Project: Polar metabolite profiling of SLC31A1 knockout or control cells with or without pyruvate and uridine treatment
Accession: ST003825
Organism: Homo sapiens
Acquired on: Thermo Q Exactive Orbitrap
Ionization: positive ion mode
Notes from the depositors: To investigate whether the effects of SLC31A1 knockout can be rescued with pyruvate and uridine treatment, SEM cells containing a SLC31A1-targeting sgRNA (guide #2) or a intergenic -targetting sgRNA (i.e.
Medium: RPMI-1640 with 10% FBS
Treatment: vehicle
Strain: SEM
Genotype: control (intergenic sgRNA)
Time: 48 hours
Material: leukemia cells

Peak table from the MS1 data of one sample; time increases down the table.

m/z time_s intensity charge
202.144 150 3.8e4 -
341.170 150 3.7e4 -
721.502 152 7.3e4 -
462.966 152 7.2e4 -
376.058 152 7.0e4 -
870.988 152 5.0e4 -
400.253 152 4.8e4 -
347.079 153 1.5e5 -
332.330 153 1.3e5 -
468.973 153 7.6e4 -
169.086 153 7.1e4 -
170.100 153 5.6e4 -
229.071 153 3.9e4 -
171.186 153 3.8e4 -
385.069 153 3.8e4 -
344.298 153 3.4e4 -
351.081 155 2.5e5 1
130.086 155 2.1e5 -
132.102 156 5.1e4 -
184.133 156 5.0e4 -
839.554 156 4.3e4 -
355.113 156 4.2e4 -
186.149 156 3.9e4 -
165.048 156 3.7e4 -
323.086 158 4.0e5 1
268.960 158 1.4e5 -
388.056 158 1.1e5 -
299.086 158 9.8e4 -
227.066 158 7.3e4 -
89.060 158 7.0e4 -
228.087 158 6.7e4 -
124.063 159 3.5e5 -
279.097 159 2.2e5 -
283.092 159 5.9e4 -
295.092 159 5.8e4 -
151.050 159 4.6e4 -
183.113 159 3.6e4 -
251.102 161 2.3e5 -
188.055 161 1.0e5 -
326.105 161 4.6e4 -
326.253 161 4.5e4 -
298.096 162 1.7e5 -
170.045 162 1.4e5 -
355.063 162 9.0e4 -
235.913 162 5.4e4 -
162.009 162 4.6e4 -
75.055 162 4.4e4 -
475.073 164 8.2e4 -
197.045 164 6.4e4 -
118.050 164 6.1e4 -
760.604 164 5.8e4 -
156.102 164 5.3e4 -
174.112 164 5.1e4 -
349.109 164 5.0e4 -
178.098 164 4.1e4 -
341.042 164 4.1e4 -
113.071 164 4.0e4 -
293.196 164 4.0e4 -
774.535 164 3.7e4 -
203.175 164 3.7e4 -
212.055 165 1.2e5 -
128.051 165 1.2e5 -
268.129 165 8.6e4 -
191.101 165 7.9e4 -
167.094 165 6.3e4 -
761.985 165 6.2e4 -
233.915 165 5.9e4 -
165.066 165 4.9e4 -
134.081 167 2.2e5 -
208.154 167 1.7e5 -
197.092 167 9.0e4 -
305.302 167 8.3e4 -
162.103 167 6.3e4 -
100.076 167 5.7e4 -
266.113 167 4.3e4 -
446.992 168 1.2e5 -
196.060 168 1.2e5 -
432.279 168 4.9e4 -
200.055 170 3.2e5 -
273.060 170 1.5e5 -
339.081 170 9.9e4 -
278.074 170 9.9e4 -
250.118 170 9.4e4 -
370.044 170 6.7e4 -
103.955 170 6.2e4 -
248.078 170 5.8e4 -
90.055 170 5.6e4 -
280.100 170 4.4e4 -
476.004 170 4.3e4 -
281.113 170 3.3e4 -
271.092 171 1.3e5 -
202.180 171 1.1e5 -
141.055 171 8.7e4 -
157.170 171 7.5e4 -
167.076 171 7.0e4 -
142.086 171 5.9e4 -
166.086 171 4.8e4 -
870.989 171 4.6e4 -
399.063 171 3.6e4 -
265.082 171 3.4e4 -
304.299 173 3.3e5 -
188.128 173 1.0e5 -
229.154 173 9.1e4 -
215.139 173 7.4e4 -
123.040 173 5.9e4 -
216.050 173 5.4e4 -
187.181 173 3.6e4 -
112.039 173 3.6e4 -
170.118 174 2.1e5 -
171.065 174 6.1e4 -
524.097 174 5.8e4 -
90.091 174 4.8e4 -
554.104 174 4.7e4 -
280.129 174 3.8e4 -
253.082 176 8.3e4 -
172.060 176 7.8e4 -
142.123 176 7.3e4 -
160.097 176 4.6e4 -
170.092 178 1.1e5 -
340.113 178 9.2e4 -
215.102 178 5.5e4 -
498.879 179 2.4e5 1
141.066 179 1.8e5 -
192.087 179 1.7e5 -
472.914 179 7.9e4 -
184.084 179 7.0e4 -
185.045 179 6.7e4 -
188.092 181 1.8e5 -
198.076 181 1.0e5 -
140.071 181 7.5e4 -
278.113 181 7.2e4 -
153.091 181 5.5e4 -
253.128 181 4.9e4 -
209.092 181 4.5e4 -
296.123 181 4.0e4 -
136.087 182 2.0e5 -
297.107 182 1.7e5 -
911.848 182 1.4e5 1
239.102 182 1.2e5 -
599.056 182 9.3e4 -
327.118 182 6.9e4 -
240.087 182 5.9e4 -
187.071 182 5.4e4 -
337.101 182 4.7e4 -
219.057 182 4.3e4 -
162.076 183 3.7e5 -
246.170 183 1.9e5 -
303.070 183 1.8e5 -
218.102 183 1.7e5 -
900.854 183 8.1e4 -
128.071 183 7.7e4 -
97.076 183 5.6e4 -
224.055 183 5.3e4 -
204.123 183 4.9e4 -
167.095 185 6.1e4 -
267.097 185 6.1e4 -
326.105 185 4.6e4 -
905.889 186 2.5e5 1
894.846 186 2.5e5 1
255.097 186 1.0e5 -
532.015 186 7.9e4 -
877.911 186 7.2e4 -
667.008 186 5.7e4 -
154.086 186 5.7e4 -
250.093 186 5.0e4 -
662.019 186 5.0e4 -
258.097 186 4.8e4 -
154.044 186 4.5e4 -
227.066 186 4.5e4 -
910.845 188 2.9e5 -
594.040 188 2.7e5 1
478.952 188 2.6e5 -
279.058 188 1.9e5 -
126.055 188 1.8e5 -
217.071 188 1.4e5 -
159.076 188 1.3e5 -
548.010 188 1.1e5 -
211.071 188 8.7e4 -
445.051 188 6.2e4 -
272.060 188 5.9e4 -
97.652 188 5.6e4 -
116.071 188 5.2e4 -
111.092 188 5.0e4 -
180.175 188 4.8e4 -
271.045 189 3.5e5 -
311.073 189 2.8e5 -
523.955 189 2.1e5 -
139.050 189 1.6e5 -
158.081 189 9.0e4 -
484.900 189 8.9e4 -
199.108 189 7.7e4 -
122.079 189 6.0e4 -
168.079 189 5.0e4 -
287.123 189 4.4e4 -
311.087 189 4.3e4 -
185.083 191 2.3e5 -
329.097 191 1.3e5 -
208.108 191 1.1e5 -
153.066 191 8.8e4 -
119.060 191 8.4e4 -
327.034 191 6.8e4 -
278.145 191 6.3e4 -
420.318 191 6.1e4 -
268.118 191 6.0e4 -
422.976 191 5.9e4 -
147.076 191 5.8e4 -
343.130 191 5.4e4 -
266.113 191 5.4e4 -
160.060 191 5.3e4 -
243.098 191 5.0e4 -
182.092 191 4.6e4 -
239.175 191 3.7e4 -
245.065 192 2.2e5 -
169.061 192 1.0e5 -
121.040 192 9.4e4 -
213.098 192 9.4e4 -
97.102 192 7.5e4 -
373.123 192 7.4e4 -
487.004 192 6.8e4 -
306.081 192 5.9e4 -
252.109 192 5.4e4 -
187.060 192 5.1e4 -
186.089 194 2.6e5 -
302.050 194 2.0e5 -
156.066 194 1.9e5 -
193.078 194 8.1e4 -
385.048 194 5.7e4 -
382.069 194 5.1e4 -
251.047 194 4.0e4 -
120.068 195 1.8e5 -
154.073 195 6.2e4 -
187.079 195 5.5e4 -
313.175 195 4.7e4 -
175.148 195 4.6e4 -
377.165 195 4.3e4 -
152.071 197 2.8e5 -
211.088 197 9.4e4 -
381.020 197 5.2e4 -
479.944 198 2.4e5 1
846.897 198 2.4e5 1
176.092 198 8.7e4 -
185.158 198 8.6e4 -
766.566 198 4.1e4 -
288.070 198 3.7e4 -
445.944 200 1.9e5 -
131.034 200 1.6e5 -
323.103 200 1.4e5 -
269.046 200 1.3e5 -
165.066 200 1.0e5 -
235.007 200 9.4e4 -
134.060 200 7.2e4 -
428.950 200 5.5e4 -
232.118 200 4.7e4 -
815.691 200 4.4e4 -
168.065 201 2.9e5 -
95.060 201 1.2e5 -
445.725 201 5.8e4 -
182.066 201 4.8e4 -
164.055 201 4.4e4 -
457.302 201 3.8e4 -
270.315 203 8.1e4 -
294.226 203 3.9e4 -
150.055 204 7.7e4 -
135.055 204 4.8e4 -
269.113 206 9.4e4 -
226.074 206 4.9e4 -
206.066 206 4.8e4 -
171.076 207 1.6e5 -
412.935 207 7.2e4 -
377.144 207 7.1e4 -
146.118 207 4.2e4 -
230.248 207 4.1e4 -
228.232 207 3.4e4 -
142.123 207 3.1e4 -
99.055 207 2.7e4 -
841.941 209 3.9e5 1
449.967 209 1.4e5 -
241.150 209 3.4e4 -
432.278 209 2.7e4 -
127.087 210 3.3e5 1
270.061 210 8.4e4 -
111.493 210 4.7e4 -
150.063 210 4.1e4 -
446.221 210 3.4e4 -
141.139 210 2.7e4 -
214.090 212 1.4e5 -
446.018 212 7.1e4 -
232.101 212 4.8e4 -
242.066 212 4.5e4 -
428.949 212 3.8e4 -
446.027 212 3.7e4 -
188.055 212 2.6e4 -
446.003 213 1.0e5 -
199.027 213 4.3e4 -
274.092 213 3.4e4 -
871.935 213 3.3e4 -
312.114 215 3.9e4 -
272.088 215 3.7e4 -
180.102 215 2.8e4 -
248.113 215 2.7e4 -
151.087 216 1.5e5 -
446.227 216 5.0e4 -
209.102 216 3.7e4 -
234.133 217 1.3e5 -
257.089 217 9.4e4 -
155.107 217 2.9e4 -
246.097 217 2.8e4 -
154.044 217 2.8e4 -
231.097 219 3.6e5 -
215.066 219 1.1e5 -
150.112 219 1.0e5 -
229.118 219 9.0e4 -
154.050 219 6.4e4 -
179.064 219 3.2e4 -
482.404 219 3.0e4 -
179.082 220 1.1e5 -
158.190 220 5.0e4 -
233.085 220 3.7e4 -
243.061 220 3.6e4 -
230.102 220 2.8e4 -
268.104 222 1.9e5 -
230.066 222 1.9e5 -
445.723 222 4.8e4 -
206.083 222 3.9e4 -
241.082 222 3.1e4 -
185.165 222 2.8e4 -
237.196 223 3.1e4 -
257.066 225 1.1e5 -
449.980 225 5.1e4 -
178.050 225 4.4e4 -
257.186 225 4.2e4 -
722.504 225 2.8e4 -
252.107 225 2.7e4 -
326.253 226 3.4e4 -
144.175 226 3.4e4 -
257.112 226 2.9e4 -
341.097 228 1.1e5 -
180.078 228 2.8e4 -
338.341 228 2.7e4 -
160.097 228 2.7e4 -
272.185 228 2.5e4 -
270.097 229 8.5e4 -
140.126 229 3.9e4 -
369.109 229 3.7e4 -
197.128 229 3.6e4 -
182.091 229 3.4e4 -
100.076 229 3.0e4 -
285.053 229 2.4e4 -
335.005 231 5.0e4 -
72.044 231 3.2e4 -
502.004 231 2.9e4 -
328.109 231 2.9e4 -
258.074 232 1.2e5 -
265.062 232 5.7e4 -
257.058 232 4.9e4 -
269.077 232 4.0e4 -
185.100 232 3.0e4 -
156.138 232 2.4e4 -
215.102 234 1.3e5 -
791.556 234 3.2e4 -
257.091 235 1.1e5 -
164.055 235 4.2e4 -
146.045 235 3.7e4 -
403.303 235 3.3e4 -
203.062 235 3.3e4 -
681.476 235 3.2e4 -
446.223 235 3.1e4 -
482.404 235 2.9e4 -
814.682 235 2.8e4 -
136.112 237 3.8e4 -
172.097 237 3.2e4 -
816.640 237 2.6e4 -
199.108 238 2.5e4 -
377.165 238 2.5e4 -
157.097 240 2.8e5 1
217.107 240 2.6e4 -
131.053 240 2.6e4 -
171.186 240 2.5e4 -
345.118 241 4.3e4 -
445.108 241 3.5e4 -
137.059 241 3.1e4 -
156.085 241 2.4e4 -
210.043 243 4.2e4 -
277.200 243 4.1e4 -
169.086 243 3.7e4 -
90.218 243 2.9e4 -
125.090 243 2.4e4 -
167.107 244 2.8e4 -
107.060 244 2.6e4 -
256.968 246 3.1e4 -
257.095 247 3.8e4 -
413.777 247 3.7e4 -
438.377 247 3.0e4 -
303.070 247 2.6e4 -
286.091 249 1.3e5 -
148.087 249 3.4e4 -
289.071 249 3.1e4 -
160.097 249 2.7e4 -
243.050 249 2.6e4 -
217.082 249 2.5e4 -
